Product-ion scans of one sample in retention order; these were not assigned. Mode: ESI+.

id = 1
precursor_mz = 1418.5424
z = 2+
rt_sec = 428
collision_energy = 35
157.6143 3
447.1954 2
479.1893 2
519.1807 2
550.2269 2
718.2800 2
734.2710 4
762.2652 2
834.2902 1
851.3173 3
863.3126 3
891.3077 3
905.3286 2
922.3541 7
1214.4695 1
1347.5085 4
1401.5198 2
1418.5460 100

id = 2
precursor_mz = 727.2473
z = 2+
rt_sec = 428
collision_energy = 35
120.0803 91
121.0837 14
177.0864 29
178.2833 15
178.2931 15
207.1123 7
240.1333 6
324.1540 5
638.7068 6
639.2029 6
667.1629 6
673.2139 7
682.2216 12
682.7241 7
717.7384 10
718.2340 15
718.7352 15
727.2427 100

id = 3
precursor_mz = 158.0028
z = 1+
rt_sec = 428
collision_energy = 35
41.0385 2
43.0177 3
55.0540 2
56.9646 2
58.0648 2
60.9862 10
74.9373 2
75.9351 7
78.9967 44
80.9448 2
93.9455 3
95.0855 2
97.0072 100
102.0126 2
106.9915 24
116.9615 2
120.0233 8
125.0021 25

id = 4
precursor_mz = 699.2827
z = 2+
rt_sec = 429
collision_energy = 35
120.0805 100
121.0838 6
159.0762 7
177.0869 75
178.2898 18
207.1127 8
235.1079 11
240.1344 13
268.1293 6
324.1559 13
497.2002 7
611.2438 6
723.2618 6
740.2863 7
741.2734 13
870.3174 7
927.3396 9
1074.4092 9

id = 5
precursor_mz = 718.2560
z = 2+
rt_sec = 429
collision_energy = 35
120.0802 14
177.0864 2
178.2884 4
425.1391 2
469.6629 4
470.1634 2
482.6524 3
491.6580 3
527.1765 6
527.6774 3
584.6904 4
585.1909 2
673.7283 2
682.7338 3
683.2366 2
709.2482 2
709.7472 3
718.2527 100

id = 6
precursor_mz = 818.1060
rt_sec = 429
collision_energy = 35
120.0803 15
178.2826 5
178.2926 8
207.1121 6
267.1485 13
295.1438 5
736.3567 5
754.1179 5
763.3947 5
810.5284 6
813.8831 6
814.3184 6
814.8846 5
815.0237 5
816.3090 6
816.3977 7
818.1055 100

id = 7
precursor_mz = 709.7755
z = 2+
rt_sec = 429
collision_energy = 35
120.0806 100
121.0839 6
149.6119 9
149.6222 7
177.0869 51
235.1077 9
324.1556 9
346.1375 6
550.2270 7
576.7070 8
665.7462 9
701.2624 13
701.7626 9
709.7709 15
949.3136 11
1068.3871 7
1096.3817 12
1097.3853 7

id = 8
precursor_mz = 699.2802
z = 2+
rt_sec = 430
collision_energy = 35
120.0805 100
121.0839 17
159.0760 8
177.0869 81
178.0903 10
178.2905 8
207.1124 7
235.1079 12
240.1345 13
268.1295 7
324.1553 12
337.1518 5
741.2730 12
742.2744 15
871.3188 6
927.3348 6
928.3417 7
1075.4100 10

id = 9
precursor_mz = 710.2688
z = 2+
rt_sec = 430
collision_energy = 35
120.0803 100
177.0866 43
207.1123 6
235.1075 9
324.1549 10
346.1372 5
550.2272 6
577.2069 6
622.2318 6
701.2621 16
701.7634 8
710.2649 69
948.3267 5
949.3166 9
1068.3918 9
1096.3844 10
1097.3828 7
1243.4545 6

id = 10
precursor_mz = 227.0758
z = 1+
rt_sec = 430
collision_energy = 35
44.9883 2
56.0768 2
70.0397 100
71.0367 14
71.0431 25
85.0282 3
93.0366 2
103.1391 3
109.0448 2
110.0479 5
136.1333 2
163.7947 2

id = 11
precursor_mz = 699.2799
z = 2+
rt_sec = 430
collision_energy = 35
120.0803 100
121.0839 18
149.5682 10
149.5860 13
149.5954 24
149.6050 49
149.6151 62
149.6253 39
149.6343 22
149.6437 11
149.6516 12
177.0865 66
178.2836 9
178.2907 11
240.1334 11
396.1961 9
422.0068 11
520.5883 11

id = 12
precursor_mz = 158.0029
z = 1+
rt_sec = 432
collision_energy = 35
41.0385 2
55.0540 3
56.9646 3
60.9862 10
70.0648 3
74.9372 3
75.0551 2
75.9351 9
78.9967 44
93.9458 3
95.0852 3
97.0072 100
102.0126 4
106.9915 25
120.0232 10
125.0021 27
130.0073 2
148.0181 2

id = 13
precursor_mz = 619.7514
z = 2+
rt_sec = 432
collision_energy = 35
120.0805 100
121.0839 6
166.0861 53
167.0894 4
177.1022 6
230.0773 3
240.1344 5
268.1291 3
313.1551 5
337.1512 3
382.1728 4
497.2002 6
611.2449 5
740.2872 12
741.2900 3
869.3288 3
909.3279 4
926.3519 6

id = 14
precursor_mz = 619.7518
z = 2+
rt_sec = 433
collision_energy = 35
103.0540 3
120.0806 100
121.0839 19
166.0862 49
167.0895 11
177.1022 5
230.0774 4
240.1346 6
268.1295 2
313.1554 4
337.1511 4
382.1729 3
497.2004 5
498.2026 3
740.2874 5
741.2899 6
910.3303 3
927.3557 4

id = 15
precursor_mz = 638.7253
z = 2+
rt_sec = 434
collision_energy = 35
120.0803 25
166.0856 2
178.2843 3
311.1007 3
325.0972 4
375.6212 4
437.1448 3
440.1420 2
454.1394 3
482.6505 5
483.1499 3
491.6554 8
492.1577 3
542.1877 3
556.6797 2
565.1898 13
565.6911 6
638.7241 100

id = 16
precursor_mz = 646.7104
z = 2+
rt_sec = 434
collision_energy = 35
104.0616 10
120.0803 100
121.0836 7
131.0486 13
149.6026 7
149.6126 12
149.6229 9
166.0856 19
177.1017 6
252.1375 8
333.0843 7
490.6369 8
550.1738 45
550.6751 25
551.1767 10
646.7106 53
665.1609 11
980.2634 6

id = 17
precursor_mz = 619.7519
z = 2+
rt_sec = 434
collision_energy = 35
120.0803 100
121.0837 23
133.2573 6
152.1457 5
163.5305 5
166.0856 43
167.0892 20
178.2850 52
178.2948 14
184.1053 6
247.8731 5
263.0983 7
265.3518 6
352.6410 7
388.4721 6
507.4316 7
660.9146 8
742.2918 9

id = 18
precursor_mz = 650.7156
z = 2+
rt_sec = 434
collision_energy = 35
120.0803 100
121.0836 6
149.5822 3
149.5914 4
149.6000 8
149.6099 15
149.6202 13
149.6300 7
166.0858 25
178.2888 4
313.1544 4
568.1763 3
628.2071 3
637.1482 5
641.7070 7
642.2067 4
650.7111 14
1117.3311 6

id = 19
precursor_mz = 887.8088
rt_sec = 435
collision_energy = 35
120.0803 16
207.1122 41
235.1072 15
869.6457 9
876.4361 9
884.2675 7
886.2664 8
887.8074 100

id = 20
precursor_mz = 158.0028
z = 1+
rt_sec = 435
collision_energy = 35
42.0337 4
56.9646 3
57.0697 3
58.0649 3
60.9862 23
63.0020 4
70.0650 4
74.9372 5
75.0259 4
75.9351 12
78.9967 100
80.9446 3
93.9456 4
95.0852 3
97.0072 93
106.9916 50
116.9615 3
125.0022 23

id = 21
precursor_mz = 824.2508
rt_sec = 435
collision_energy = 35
120.0803 9
178.2888 4
207.1121 27
235.1073 11
657.5782 4
675.3392 5
675.5882 7
753.8664 7
754.3713 5
807.6013 5
816.1230 12
816.3045 6
819.0314 6
820.9615 4
821.5321 6
824.2497 100

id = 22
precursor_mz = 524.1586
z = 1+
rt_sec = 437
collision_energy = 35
104.1067 1
124.0629 1
125.0707 45
127.0351 3
184.0731 1
224.0628 8
261.0831 2
279.0936 100
301.1027 9
348.1259 7
524.1577 3

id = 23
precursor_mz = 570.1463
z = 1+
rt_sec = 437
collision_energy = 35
127.0353 2
156.0350 2
169.0428 2
170.0506 4
171.0585 64
224.0629 8
292.0477 1
307.0710 7
325.0814 100
347.0903 2
376.1033 3
394.1138 20
570.1451 2

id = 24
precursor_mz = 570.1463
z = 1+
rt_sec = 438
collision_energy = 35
68.9791 4
112.8846 3
171.0582 65
172.0617 25
224.0626 5
225.0656 7
304.8676 4
307.0697 5
308.0736 8
325.0814 63
326.0842 100
348.0929 4
377.1054 6
394.1142 6
395.1164 24

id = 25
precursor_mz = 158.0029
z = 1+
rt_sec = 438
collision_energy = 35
41.0385 4
43.0178 4
57.0696 4
58.0649 3
60.9862 22
70.0649 5
74.9374 5
75.0258 6
75.9351 14
78.9967 100
80.9450 3
93.0362 3
93.9456 4
95.0855 4
97.0073 90
106.9916 48
120.0238 3
125.0022 21

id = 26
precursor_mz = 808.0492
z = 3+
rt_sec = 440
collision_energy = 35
110.0708 89
133.0602 100
247.1034 82
340.1242 60
802.0421 50
802.7094 72
806.4102 84
965.9661 56
966.4670 96
966.9693 60
1009.9858 65
1044.4949 48
1080.0156 55
1088.5192 74
1089.0182 95
1089.5200 58
1146.0424 88
1146.5411 54

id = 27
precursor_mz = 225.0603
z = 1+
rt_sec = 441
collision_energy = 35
46.0356 1
70.0397 9
71.0432 2
82.0396 3
83.0432 2
83.0477 2
84.0507 2
85.0942 1
127.0350 61
128.0383 100
155.0492 8
156.0331 7
186.7960 1

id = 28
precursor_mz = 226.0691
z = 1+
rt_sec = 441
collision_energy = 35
43.0679 17
46.8988 14
70.0397 100
91.9496 16
128.0385 23
143.9813 18

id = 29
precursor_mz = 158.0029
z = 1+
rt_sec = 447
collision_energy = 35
41.0385 3
43.0177 3
43.0540 3
56.9647 2
57.0697 3
60.9862 10
74.9374 4
75.9351 10
78.9967 42
80.9449 2
93.0364 3
93.9456 4
97.0072 100
102.0128 3
106.9915 25
120.0231 11
125.0022 23
130.0077 2

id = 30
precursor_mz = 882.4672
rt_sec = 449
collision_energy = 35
136.0752 18
149.5971 19
149.6068 34
149.6172 36
149.6271 22
713.7195 15
738.9055 19
802.0873 17
802.4232 22
861.7874 27
861.9587 16
862.0361 17
862.2902 24
868.7970 18
878.2391 15
878.4174 15
879.4106 29
882.4629 100

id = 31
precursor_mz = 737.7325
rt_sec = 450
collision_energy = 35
120.0806 3
129.1021 5
187.1079 3
726.0638 3
726.1754 3
726.2874 6
726.3976 5
726.5091 9
726.6208 5
726.7324 3
726.8420 3
735.5141 5
735.6243 4
735.7368 6
735.8493 5
735.9584 4
736.0704 3
737.7353 100

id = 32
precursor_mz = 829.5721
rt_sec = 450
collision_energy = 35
120.0805 2
129.1020 6
187.1076 2
213.0867 3
314.1346 2
816.6924 2
816.8173 4
816.9429 5
817.0680 5
817.1935 6
817.3185 3
827.1982 2
827.3244 4
827.4487 5
827.5728 7
827.6979 5
827.8232 2
829.5766 100

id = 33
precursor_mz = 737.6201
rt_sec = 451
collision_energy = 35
120.0805 2
129.1019 4
187.1074 2
726.1708 4
726.2822 5
726.3940 7
726.5057 5
726.6171 5
726.7275 4
732.7302 2
735.3972 2
735.5078 2
735.6208 4
735.7319 5
735.8431 5
735.9548 3
736.0634 2
737.6219 100

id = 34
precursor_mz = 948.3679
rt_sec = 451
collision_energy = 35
129.1018 11
213.0864 4
314.1342 4
933.3599 6
933.5024 7
933.6453 8
933.7874 7
933.9306 4
934.0728 4
941.7904 4
941.9359 4
945.3649 4
945.5056 4
945.6505 8
945.7953 6
945.9357 7
946.0781 4
948.3641 100

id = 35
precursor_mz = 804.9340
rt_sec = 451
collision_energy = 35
120.0804 2
129.1019 5
187.1073 13
215.1021 2
228.0977 1
778.0473 2
778.1709 2
778.2981 1
778.4219 1
799.3067 1
799.5563 1
802.4355 1
802.5571 2
802.6829 3
802.8089 2
802.9325 3
803.0596 2
804.9341 100

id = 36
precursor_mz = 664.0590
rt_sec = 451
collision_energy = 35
120.0804 3
129.1019 4
187.1074 3
653.6552 3
653.7555 6
653.8559 6
653.9559 8
654.0558 5
654.1573 3
654.2569 3
659.5578 3
659.7569 2
662.0620 3
662.1606 6
662.2621 4
662.3606 5
662.4610 5
664.0589 100

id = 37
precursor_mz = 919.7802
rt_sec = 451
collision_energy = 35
120.0806 2
129.1020 7
178.2870 2
187.1077 13
215.1026 3
889.0573 3
889.1992 3
889.3439 3
889.6297 2
913.4928 2
915.4970 2
916.9258 2
917.0682 4
917.2147 2
917.3555 5
917.4988 4
917.6359 3
919.7858 100

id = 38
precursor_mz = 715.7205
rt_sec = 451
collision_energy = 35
120.0806 3
129.1021 6
187.1078 20
188.1113 2
215.1026 3
228.0981 2
713.5024 2
713.7222 4
713.8342 4
713.9427 2
714.0569 2
714.1677 2
715.7230 100

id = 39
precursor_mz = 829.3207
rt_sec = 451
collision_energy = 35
120.0803 26
129.1018 59
178.2873 30
187.1073 24
213.0864 26
816.8168 45
816.9398 57
817.0669 62
817.1905 67
817.3165 52
817.4410 33
823.9411 26
827.3195 28
827.4418 33
827.5707 62
827.6961 44
827.8198 41
829.3228 100

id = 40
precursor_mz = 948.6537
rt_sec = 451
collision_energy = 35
129.1018 19
213.0865 10
314.1341 7
933.2191 6
933.5042 10
933.6448 19
933.7884 16
933.9312 9
934.0734 9
942.0731 7
942.2176 6
945.5077 11
945.6516 16
945.7927 14
945.9354 11
946.0766 10
946.2209 9
948.6505 100

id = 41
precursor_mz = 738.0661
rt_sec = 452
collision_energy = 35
120.0804 7
129.1018 12
178.2873 9
187.1074 6
726.0570 7
726.1702 8
726.2819 11
726.3928 21
726.5037 13
726.6161 16
726.7265 11
732.7255 6
735.6183 15
735.7304 20
735.8417 21
735.9521 13
736.0649 10
738.0628 100

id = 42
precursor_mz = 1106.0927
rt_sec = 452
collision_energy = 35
122.8793 3
122.8978 3
129.1018 6
178.2917 5
1069.0823 2
1069.2451 4
1088.5861 3
1088.7502 3
1089.2520 3
1098.4180 2
1098.5839 5
1098.7476 3
1102.7540 4
1102.9238 5
1103.0876 8
1103.2542 5
1103.4216 5
1106.0912 100

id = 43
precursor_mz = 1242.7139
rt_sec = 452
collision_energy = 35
126.0546 24
138.0546 66
144.0651 17
168.0650 28
186.0758 38
204.0862 100
366.1388 49
512.1967 25
658.2536 19
1097.5923 25
1098.5933 15
1205.9481 13
1206.0732 15
1206.3258 20
1224.0782 15
1224.2054 13
1224.3296 21
1224.4595 28

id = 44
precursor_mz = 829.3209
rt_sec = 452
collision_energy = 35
120.0803 32
129.1018 73
178.2861 58
187.1073 33
213.0863 35
816.9399 28
817.0642 82
817.1915 100
817.3150 40
817.4415 35
817.5666 30
822.4474 28
824.1951 33
824.3167 27
826.1907 29
827.4434 41
827.5695 98
827.6940 82

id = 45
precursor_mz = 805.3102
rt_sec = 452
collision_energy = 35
120.0805 6
129.1020 13
178.2916 5
187.1077 30
188.1111 3
215.1025 6
228.0980 3
778.0494 4
778.4255 4
799.4336 3
799.5615 3
801.4359 3
802.5619 7
802.6822 3
802.8102 6
802.9380 6
803.0635 3
805.3123 100

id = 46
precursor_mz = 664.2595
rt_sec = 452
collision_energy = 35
120.0804 5
129.1018 6
178.2872 7
187.1073 5
653.7502 4
653.8525 5
653.9549 10
654.0544 11
654.2551 6
658.3542 4
659.4543 4
662.0566 8
662.1570 8
662.2580 14
662.3582 6
662.4581 7
662.5593 7
664.2579 100

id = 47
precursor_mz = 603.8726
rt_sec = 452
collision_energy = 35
120.0805 8
129.1020 7
187.1078 4
594.4158 4
594.5071 10
594.5983 13
594.6877 4
594.8742 4
598.2321 4
598.5078 6
599.4199 4
599.9635 4
601.9655 6
602.0567 7
602.1473 7
602.2355 13
602.3274 9
603.8744 100

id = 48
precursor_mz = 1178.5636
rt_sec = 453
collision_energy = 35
126.0547 23
138.0547 17
186.0760 28
204.0864 39
217.0818 18
274.0919 100
292.1028 34
1097.5928 30
1121.7936 32
1121.9196 30
1122.0459 27
1122.1702 26
1122.2968 17
1142.0491 21
1142.1760 20
1142.3033 23
1142.4279 18
1178.5626 48

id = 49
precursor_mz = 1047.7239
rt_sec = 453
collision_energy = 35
126.0549 21
138.0548 18
144.0655 15
161.0920 15
167.0338 12
186.0762 32
189.0870 12
204.0866 44
217.0819 21
274.0922 100
275.0956 12
292.1031 35
997.2639 12
997.3745 13
997.4860 14
1047.7231 15

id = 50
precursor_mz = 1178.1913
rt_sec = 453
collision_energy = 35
126.0545 22
178.2845 21
186.0757 31
204.0861 38
217.0814 20
274.0917 100
292.1025 33
1097.5951 29
1121.5439 20
1121.6702 26
1121.7953 32
1121.9214 23
1122.0476 22
1122.1732 19
1141.9263 25
1142.0536 27
1142.1772 19
1142.3047 19

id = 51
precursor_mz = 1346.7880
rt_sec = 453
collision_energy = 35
126.0548 19
186.0761 24
204.0865 29
274.0921 64
292.1029 22
1097.5933 30
1281.7621 18
1281.9072 22
1282.0513 21
1282.1956 23
1282.3391 18
1304.7677 16
1304.9110 21
1305.0551 33
1305.2015 33
1305.3456 29
1305.4873 24
1346.7852 100

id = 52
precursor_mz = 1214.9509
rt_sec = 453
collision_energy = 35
126.0549 16
167.0339 12
186.0762 16
197.0445 10
204.0867 23
217.0820 12
274.0924 100
275.0956 12
292.1032 33
1097.5950 13
1158.3097 10
1178.3143 15
1178.4402 24
1178.5669 25
1178.6918 25
1178.8163 20
1178.9427 16
1214.9513 40

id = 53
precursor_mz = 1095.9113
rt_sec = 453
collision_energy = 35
161.0915 89
189.0864 54
217.0813 100
288.1188 38
838.4393 49
937.5082 34
1076.3949 58
1084.8964 26
1085.0266 42
1085.1512 55
1085.2765 77
1085.4015 67
1085.5267 53
1085.6512 50
1085.7798 31
1085.9026 39
1090.5308 26
1094.0328 45

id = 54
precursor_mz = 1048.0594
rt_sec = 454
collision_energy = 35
126.0545 21
138.0545 14
144.0651 15
161.0917 15
178.2848 23
186.0757 33
204.0862 44
217.0815 22
274.0917 100
275.0953 15
292.1027 37
997.2634 14
997.3758 12
997.5963 15
997.7100 21
1048.0612 16

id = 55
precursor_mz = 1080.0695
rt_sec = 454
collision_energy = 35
126.0545 15
167.0334 11
186.0756 13
204.0860 22
217.0814 13
274.0915 100
275.0948 12
292.1023 33
1080.0673 18

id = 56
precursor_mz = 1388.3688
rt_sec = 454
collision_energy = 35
126.0549 23
138.0548 16
186.0761 24
204.0866 32
274.0923 95
292.1031 29
1097.5944 30
1098.5972 17
1305.2030 15
1346.3525 23
1346.4982 38
1346.6427 57
1346.7869 58
1346.9315 63
1347.0758 47
1347.2207 30
1347.3650 19
1388.3704 100

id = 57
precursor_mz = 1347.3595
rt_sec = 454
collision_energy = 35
126.0545 29
138.0545 25
186.0757 41
204.0862 44
274.0916 100
292.1025 35
1097.5950 47
1098.5962 27
1281.9056 24
1282.0516 43
1282.1963 51
1282.3403 35
1282.4811 35
1305.2000 49
1305.3451 64
1305.4889 43
1305.6327 44
1347.3628 61

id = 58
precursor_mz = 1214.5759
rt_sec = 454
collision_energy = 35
126.0545 14
167.0334 12
178.2858 11
186.0756 15
204.0861 23
274.0915 100
292.1023 30
1097.5908 18
1142.1727 12
1158.3064 12
1178.1858 11
1178.3112 16
1178.4365 27
1178.5629 34
1178.6879 24
1178.8160 14
1214.5701 19

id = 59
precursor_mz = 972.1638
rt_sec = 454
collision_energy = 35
126.0544 12
161.0915 12
167.0333 8
178.2858 13
186.0757 12
197.0438 8
204.0860 23
217.0815 13
256.0811 7
274.0917 100
275.0952 12
292.1027 31

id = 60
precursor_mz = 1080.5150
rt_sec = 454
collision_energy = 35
121.0281 9
126.0546 14
161.0917 8
167.0335 9
178.2904 17
186.0758 13
204.0862 22
217.0816 14
274.0917 100
275.0949 12
292.1026 32
1047.8328 10

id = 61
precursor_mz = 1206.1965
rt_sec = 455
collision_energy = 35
126.0547 17
178.2918 16
186.0759 17
204.0863 25
217.0815 14
274.0917 100
292.1022 33
1026.5562 26
1027.5570 16
1149.4283 13
1149.6782 18
1169.4321 19
1169.5547 14
1169.6799 36
1169.8087 27
1169.9335 28
1170.0597 22
1206.1949 39

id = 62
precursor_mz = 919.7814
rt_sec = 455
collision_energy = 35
120.0804 3
129.1018 9
149.6000 3
149.6097 6
149.6203 5
149.6300 3
187.1073 19
215.1018 3
894.8926 2
903.3511 2
904.9106 2
905.2028 3
917.0621 5
917.2048 3
917.3442 3
917.4890 4
917.6333 4
919.7787 100

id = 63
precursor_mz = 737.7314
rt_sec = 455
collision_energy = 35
120.0804 3
129.1018 4
178.2847 4
187.1073 2
726.1683 3
726.2798 5
726.3911 4
726.5026 6
726.6142 4
726.7274 3
732.8375 3
735.3939 3
735.6182 3
735.7285 5
735.8396 6
735.9520 4
736.0637 4
737.7299 100

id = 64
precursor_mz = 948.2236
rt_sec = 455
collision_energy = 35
129.1017 9
178.2856 12
213.0863 4
314.1345 3
933.0705 3
933.3565 6
933.5006 5
933.6435 6
933.7870 8
933.9301 4
934.0729 4
941.6462 3
941.7883 4
942.0705 3
945.5054 6
945.6531 3
945.7892 5
948.2215 100

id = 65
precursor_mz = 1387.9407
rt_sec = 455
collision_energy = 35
126.0545 24
138.0546 17
167.0334 19
178.2910 32
186.0758 24
204.0862 28
274.0918 100
292.1028 31
1097.5962 37
1281.9105 17
1305.2048 21
1323.6381 25
1346.3536 33
1346.5007 58
1346.6439 54
1346.7899 85
1346.9351 79
1387.9358 43

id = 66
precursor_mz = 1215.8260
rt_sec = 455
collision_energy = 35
126.0545 17
178.2821 16
178.2920 41
186.0756 14
189.0865 11
204.0859 23
217.0814 14
274.0915 100
275.0946 15
292.1022 36
1097.5923 19
1098.5936 13
1122.1722 15
1142.5499 11
1158.6808 14
1178.6836 31
1178.8148 32
1178.9410 18

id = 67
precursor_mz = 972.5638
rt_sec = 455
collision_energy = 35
126.0545 13
149.5942 9
149.6039 15
149.6139 21
149.6241 14
161.0916 17
186.0756 12
197.0440 14
204.0862 27
217.0815 10
274.0917 100
275.0950 13
292.1026 31
968.4291 11

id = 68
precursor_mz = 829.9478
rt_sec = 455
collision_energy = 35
129.1018 6
178.2895 5
213.0863 2
816.8148 4
816.9384 4
817.0643 7
817.1894 6
817.3150 7
817.4385 4
822.4401 3
825.9370 3
827.1914 2
827.4426 4
827.5674 7
827.6934 6
827.8178 4
827.9427 5
829.9449 100

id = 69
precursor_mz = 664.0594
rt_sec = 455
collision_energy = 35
120.0803 3
129.1017 3
178.2844 4
187.1071 2
653.7527 3
653.8521 6
653.9524 6
654.0526 4
654.1545 8
654.2549 3
659.7518 4
662.0545 2
662.1568 4
662.2582 4
662.3577 6
662.4570 2
662.5563 6
664.0575 100

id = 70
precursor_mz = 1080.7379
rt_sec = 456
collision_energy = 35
121.0280 13
126.0544 20
138.0545 10
161.0915 14
178.2848 11
178.2936 11
186.0758 19
197.0438 17
204.0860 28
217.0812 11
274.0914 100
275.0955 13
292.1023 30
1047.7216 10
1047.9489 11
1048.0577 18
1048.1696 11
1068.2422 25

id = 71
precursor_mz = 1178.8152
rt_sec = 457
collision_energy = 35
126.0544 23
138.0545 26
178.2875 21
186.0757 23
204.0862 42
217.0815 19
274.0916 100
292.1024 29
1097.5947 28
1098.5959 22
1121.7946 25
1121.9229 20
1122.0455 21
1122.1735 25
1142.0527 15
1142.4297 19
1142.5544 20
1178.8129 25

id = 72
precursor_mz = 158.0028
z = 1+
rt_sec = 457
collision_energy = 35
41.0385 3
42.0337 3
43.0176 3
60.9862 7
67.0541 3
74.9373 5
75.0259 5
75.9351 12
78.9967 41
93.0364 4
93.9456 5
95.0850 4
97.0072 100
102.0127 4
106.9916 26
116.9617 4
120.0232 9
125.0021 25

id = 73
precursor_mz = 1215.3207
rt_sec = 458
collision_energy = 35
126.0545 18
138.0545 13
186.0759 15
197.0439 13
204.0862 25
274.0918 100
275.0950 12
292.1027 34
1097.5958 20
1098.5951 10
1122.0468 11
1158.4351 11
1178.4395 24
1178.5680 16
1178.6908 21
1178.8135 16
1178.9419 24
1215.3292 27

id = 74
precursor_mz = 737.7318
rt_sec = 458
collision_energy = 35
120.0803 2
129.1017 3
187.1072 3
726.1700 2
726.2801 3
726.3892 3
726.5025 9
726.6154 2
731.1671 2
732.6136 2
735.5053 2
735.6171 3
735.7318 4
735.8416 5
735.9521 4
736.0607 2
736.1738 4
737.7299 100

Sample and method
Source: Homo sapiens
Acquired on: Thermo Orbitrap Fusion Lumos Tribrid
Material: bone marrow serum
Time: day 28 after CAR T infusion
Clinical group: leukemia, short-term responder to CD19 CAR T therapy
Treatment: CD19 CAR T cell therapy
Method: reversed-phase positive
This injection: sample source: Bone marrow serum
Study: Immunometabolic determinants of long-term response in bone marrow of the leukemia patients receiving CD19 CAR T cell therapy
